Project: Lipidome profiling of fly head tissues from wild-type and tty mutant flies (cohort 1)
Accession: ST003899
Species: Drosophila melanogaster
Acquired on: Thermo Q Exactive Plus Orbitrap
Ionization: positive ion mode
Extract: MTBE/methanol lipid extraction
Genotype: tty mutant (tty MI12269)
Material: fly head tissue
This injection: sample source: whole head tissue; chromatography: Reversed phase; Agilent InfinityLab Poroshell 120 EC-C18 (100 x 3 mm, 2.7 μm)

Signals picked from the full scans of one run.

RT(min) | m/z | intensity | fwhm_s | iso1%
15.45 | 859.756 | 2.1e5 | 7 | -
15.45 | 803.766 | 1.4e5 | 5 | -
15.45 | 521.440 | 1.1e5 | 8 | -
15.45 | 914.780 | 9.8e4 | 13 | -
15.45 | 445.277 | 9.7e4 | 12 | -
15.45 | 770.649 | 6.6e4 | 5 | -
15.45 | 440.381 | 6.2e4 | 4 | -
15.46 | 428.891 | 1.4e5 | 2 | -
15.46 | 894.811 | 1.3e5 | 5 | -
15.46 | 494.529 | 9.7e4 | 6 | -
15.46 | 817.708 | 8.8e4 | 5 | -
15.46 | 877.769 | 7.7e4 | 6 | -
15.46 | 664.695 | 6.1e4 | 5 | -
15.46 | 678.712 | 5.4e4 | 5 | -
15.48 | 754.727 | 7.7e4 | 7 | -
15.49 | 796.702 | 2.8e5 | 3 | 59
15.49 | 745.622 | 1.6e5 | 7 | -
15.49 | 770.685 | 1.1e5 | 9 | -
15.49 | 837.766 | 5.6e4 | 3 | -
15.51 | 500.371 | 5.4e5 | 5 | -
15.51 | 597.936 | 5.0e5 | 2 | 25
15.51 | 729.671 | 4.6e5 | 9 | -
15.51 | 868.722 | 4.0e5 | 9 | 66
15.51 | 872.770 | 3.8e5 | 9 | 64
15.51 | 478.389 | 3.2e5 | 4 | -
15.51 | 838.748 | 3.0e5 | 10 | 65
15.51 | 515.424 | 2.9e5 | 6 | -
15.51 | 858.753 | 2.7e5 | 7 | -
15.51 | 842.708 | 2.5e5 | 7 | 61
15.51 | 768.671 | 2.4e5 | 5 | 64
15.51 | 782.686 | 2.2e5 | 3 | -
15.51 | 594.944 | 2.2e5 | 6 | -
15.51 | 529.440 | 1.9e5 | 4 | -
15.51 | 450.333 | 1.8e5 | 5 | -
15.51 | 778.654 | 1.7e5 | 4 | -
15.51 | 534.452 | 1.3e5 | 9 | -
15.51 | 747.647 | 9.7e4 | 3 | -
15.51 | 714.507 | 9.3e4 | 5 | -
15.51 | 329.247 | 8.2e4 | 5 | -
15.51 | 600.507 | 7.4e4 | 5 | -
